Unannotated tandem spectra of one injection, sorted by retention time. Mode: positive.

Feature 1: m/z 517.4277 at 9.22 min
M/Z	height %
86.060	8.0
100.076	4.4
114.092	4.9
157.146	21.2
189.136	3.7
198.222	60.4
199.225	7.3
227.212	10.8
243.207	3.5
244.222	100.0
245.226	16.9
246.081	7.4

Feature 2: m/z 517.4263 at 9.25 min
M/Z	height %
73.052	5.2
86.060	8.6
99.091	4.2
100.076	4.6
114.092	5.4
128.107	3.7
156.139	4.1
157.147	25.8
198.222	49.4
199.225	5.8
227.212	14.6
243.207	7.3
244.221	100.0
245.224	12.3
246.080	7.4

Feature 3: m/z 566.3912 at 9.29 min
M/Z	height %
95.034	5.3
108.042	3.4
157.146	9.3
179.128	24.2
211.118	13.0
223.142	21.6
227.212	3.6
244.215	25.9
245.219	3.5
266.197	10.7
296.195	100.0
297.198	8.7
312.160	3.9
330.171	3.5
555.366	3.7

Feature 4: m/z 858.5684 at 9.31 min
M/Z	height %
300.111	3.3
301.179	3.3
312.159	37.4
313.118	4.4
313.162	4.6
330.170	31.7
331.173	5.8
348.180	14.8
384.204	7.8
397.212	12.8
398.216	3.5
399.225	5.9
411.226	5.9
439.259	3.6
468.298	5.7
470.294	3.4
512.311	44.9
513.315	10.4
555.365	27.0
556.369	6.6
585.363	100.0
586.366	29.1
587.369	4.9

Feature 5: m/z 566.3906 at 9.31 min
M/Z	height %
95.034	5.8
108.042	3.2
157.146	9.4
179.128	25.6
211.118	15.0
223.142	24.2
227.211	3.6
244.214	23.5
245.217	3.4
266.196	10.2
296.194	100.0
297.197	8.5
312.159	3.6
330.169	4.1
555.365	3.2

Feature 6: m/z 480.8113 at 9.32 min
M/Z	height %
157.146	17.2
208.109	22.0
212.201	10.7
217.114	60.1
244.215	51.0
245.219	9.1
313.204	100.0
313.705	32.6
314.209	12.2
322.713	8.6
344.209	37.3
344.711	25.0
353.215	10.7
414.205	27.2
432.216	22.0

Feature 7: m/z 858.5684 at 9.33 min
M/Z	height %
283.170	4.1
300.111	3.7
301.180	3.5
312.159	34.6
313.118	3.7
313.163	4.8
330.170	31.5
331.174	3.9
348.181	14.5
384.205	7.7
397.212	15.2
399.229	6.8
411.228	6.0
439.259	3.1
468.298	5.7
512.313	43.2
513.315	10.9
555.366	25.6
556.370	7.2
585.364	100.0
586.368	28.7
587.370	4.1

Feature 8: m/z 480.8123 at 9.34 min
M/Z	height %
157.146	20.6
208.109	14.6
212.201	7.6
217.115	66.3
226.119	10.6
244.215	55.0
245.218	9.7
251.141	8.9
313.204	100.0
313.706	41.0
314.206	9.4
322.209	10.0
344.209	47.9
344.711	24.3
353.211	11.9
414.206	28.4
432.218	29.6
433.222	8.0

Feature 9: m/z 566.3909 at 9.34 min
M/Z	height %
95.034	4.9
157.146	9.1
179.128	24.1
211.118	13.7
223.141	23.0
227.211	4.3
244.214	23.4
245.218	3.3
266.197	10.7
296.194	100.0
297.198	8.3
312.160	3.9
330.169	3.7
555.366	3.4

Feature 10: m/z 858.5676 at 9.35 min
M/Z	height %
283.170	4.0
301.180	3.5
312.160	33.7
313.119	4.3
313.163	5.2
330.171	31.0
331.174	4.5
348.182	15.6
384.205	7.7
397.213	13.2
398.218	3.7
399.229	5.8
411.229	5.0
439.259	3.9
468.299	4.5
512.313	40.7
513.316	9.0
555.367	26.1
556.371	6.2
585.364	100.0
586.368	28.7
587.370	4.1

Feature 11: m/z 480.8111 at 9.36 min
M/Z	height %
86.060	4.3
86.097	5.1
127.111	5.5
157.146	17.5
208.109	23.5
212.201	10.8
217.114	69.1
226.121	8.9
227.211	6.8
244.216	45.6
245.218	9.5
251.140	6.0
313.205	100.0
313.706	38.6
314.207	12.6
322.209	9.1
322.710	5.9
329.211	6.8
344.210	39.8
344.711	19.6
345.212	4.6
353.214	10.6
414.208	28.4
432.219	28.0

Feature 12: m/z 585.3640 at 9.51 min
M/Z	height %
282.160	6.7
283.169	5.6
300.174	7.9
302.187	12.6
303.190	5.3
312.160	23.7
330.170	19.3
348.180	12.6
376.260	11.5
395.232	93.8
395.734	100.0
396.236	36.1
396.737	10.4
397.230	7.6
404.238	65.1
404.740	66.1
405.242	23.3
406.237	5.7
414.205	8.7
432.216	10.0
555.366	44.1
556.369	13.4
582.857	11.5
583.361	40.1
583.861	24.8
585.363	8.9

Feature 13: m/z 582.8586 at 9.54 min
M/Z	height %
308.196	5.2
312.162	8.1
330.172	8.3
395.233	100.0
395.734	57.5
396.235	17.1
396.738	3.9
404.238	82.8
404.741	40.6
405.242	10.0
512.313	4.5
555.364	9.5
582.859	77.6

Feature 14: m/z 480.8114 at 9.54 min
M/Z	height %
157.146	14.2
208.109	11.6
212.200	7.0
217.114	48.8
226.118	5.5
227.211	4.4
244.215	37.9
245.218	5.1
313.203	100.0
313.705	33.5
314.207	7.8
322.209	9.8
344.208	37.1
344.711	12.7
353.214	5.0
414.206	20.2
432.217	21.2

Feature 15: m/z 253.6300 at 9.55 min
M/Z	height %
196.596	6.1
201.590	5.0
207.607	34.4
208.108	8.5
208.598	6.3
209.100	6.4
216.612	100.0
217.114	25.3
225.617	15.0
253.632	9.4

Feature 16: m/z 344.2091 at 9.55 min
M/Z	height %
208.108	27.8
217.114	58.9
313.204	100.0
313.704	51.2

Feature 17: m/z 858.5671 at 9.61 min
M/Z	height %
300.111	4.5
301.180	5.2
312.161	30.2
313.162	4.1
330.171	29.9
331.172	4.6
348.181	18.2
384.206	6.1
397.212	11.3
399.228	4.8
411.229	5.8
468.297	4.4
512.311	39.5
513.315	11.6
555.365	22.3
556.369	7.5
585.364	100.0
586.366	29.5
587.368	5.0

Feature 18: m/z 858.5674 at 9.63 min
M/Z	height %
283.170	5.4
300.112	4.1
301.180	7.0
312.160	33.0
313.118	5.5
330.171	37.4
348.182	22.3
349.184	3.8
384.205	8.6
397.213	13.1
399.225	4.2
411.228	4.3
468.299	5.7
512.312	47.7
513.316	10.9
555.367	28.1
556.368	6.0
585.364	100.0
586.368	35.9
587.367	7.4

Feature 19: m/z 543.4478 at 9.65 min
M/Z	height %
86.059	4.3
95.085	4.0
114.091	3.8
157.146	20.4
224.237	77.6
225.241	11.8
227.211	10.3
244.215	56.2
245.217	4.0
270.243	100.0
271.246	15.4

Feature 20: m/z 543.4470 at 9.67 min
M/Z	height %
86.060	4.0
95.086	3.6
157.146	17.8
224.237	71.8
225.240	10.6
227.212	5.8
244.214	50.2
245.217	3.7
270.242	100.0
271.246	15.9

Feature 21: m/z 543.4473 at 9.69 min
M/Z	height %
86.060	4.4
95.085	4.7
109.101	3.6
114.091	3.0
157.146	15.7
224.237	89.0
225.241	13.3
227.211	7.5
244.214	34.6
245.218	3.8
270.242	100.0
271.246	15.7

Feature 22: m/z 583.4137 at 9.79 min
M/Z	height %
95.034	19.6
106.026	4.9
108.042	12.4
110.058	3.1
122.057	7.3
124.074	3.4
134.057	3.0
150.089	6.6
179.128	40.2
180.132	5.0
194.113	4.0
211.118	23.6
223.142	50.5
224.144	6.8
235.142	4.1
266.195	9.4
280.212	5.1
296.194	100.0
297.198	13.3
300.171	3.7
308.195	19.6
309.199	7.4
310.210	85.2
311.212	10.7
312.159	10.5
330.170	10.7
348.182	6.0
555.366	19.8

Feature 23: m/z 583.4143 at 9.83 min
M/Z	height %
95.034	20.8
106.027	3.1
108.042	14.1
110.057	4.4
122.058	9.7
124.073	3.0
150.089	6.2
179.128	47.0
180.132	4.3
194.117	5.3
211.118	22.9
223.119	3.1
223.142	62.4
224.145	10.1
235.142	3.2
266.197	12.8
280.212	5.5
296.195	100.0
297.198	14.3
308.194	16.4
309.197	5.9
310.210	90.2
311.214	13.1
312.160	5.6
330.169	6.4
555.367	10.5

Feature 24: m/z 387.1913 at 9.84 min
M/Z	height %
105.070	12.8
108.042	4.9
119.050	20.1
175.015	100.0
176.019	5.8
179.127	6.6
223.142	10.9
227.047	5.9
231.079	6.7
296.196	22.6
331.131	69.7
332.135	10.8
370.294	12.6
387.194	62.9

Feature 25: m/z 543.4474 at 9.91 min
M/Z	height %
86.060	4.4
95.085	4.0
109.101	3.6
114.091	3.3
157.146	14.1
212.239	4.9
224.237	72.2
225.240	11.2
227.212	6.3
244.215	35.3
245.218	3.2
258.240	6.0
270.243	100.0
271.246	16.1

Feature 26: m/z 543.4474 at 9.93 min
M/Z	height %
86.060	4.7
95.085	4.8
100.076	3.8
109.100	6.0
114.091	4.1
157.146	18.3
212.236	4.9
224.237	80.1
225.240	11.1
227.213	10.1
244.214	42.4
245.217	4.6
258.237	8.6
270.242	100.0
271.246	16.5

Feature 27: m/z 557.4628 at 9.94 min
M/Z	height %
86.060	8.4
95.085	3.4
100.075	5.0
157.146	23.9
224.237	88.4
225.240	13.1
227.214	3.2
241.227	9.2
244.214	12.7
256.215	6.0
258.230	49.0
259.235	5.4
270.243	100.0
271.246	17.6

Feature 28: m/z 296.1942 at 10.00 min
M/Z	height %
95.034	26.5
108.042	25.1
110.057	8.0
122.058	19.1
136.073	4.1
150.088	8.5
179.128	100.0
180.134	11.8
194.113	6.4
211.118	75.0
212.121	5.8
223.142	97.3
224.145	9.9
234.183	5.1
266.197	47.9
267.198	7.5
268.263	12.7
296.195	52.6

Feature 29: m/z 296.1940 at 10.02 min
M/Z	height %
95.034	31.4
108.042	25.7
110.057	9.9
122.057	20.8
150.088	12.9
179.128	100.0
180.131	9.2
194.115	7.4
210.110	5.0
211.118	60.5
212.119	8.4
223.142	96.0
224.144	7.9
234.183	5.5
266.196	45.0
267.199	9.2
268.262	7.4
296.194	55.6

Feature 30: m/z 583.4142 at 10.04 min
M/Z	height %
95.034	21.4
108.042	14.3
109.049	3.3
110.057	4.8
122.058	9.1
150.089	6.5
179.128	39.8
180.131	4.9
193.144	5.8
194.115	4.0
211.118	22.1
223.142	58.9
224.145	6.1
225.134	4.2
237.158	8.9
266.197	10.6
280.212	8.3
296.194	90.7
297.198	12.8
310.210	100.0
311.213	15.1

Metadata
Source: Burkholderia
MS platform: impact
Medium: LB
Strain: Burkholderia cenocepacia K56-2
Extract: ethyl acetate
Dataset: Burkholderia trimethoprim LB
Repository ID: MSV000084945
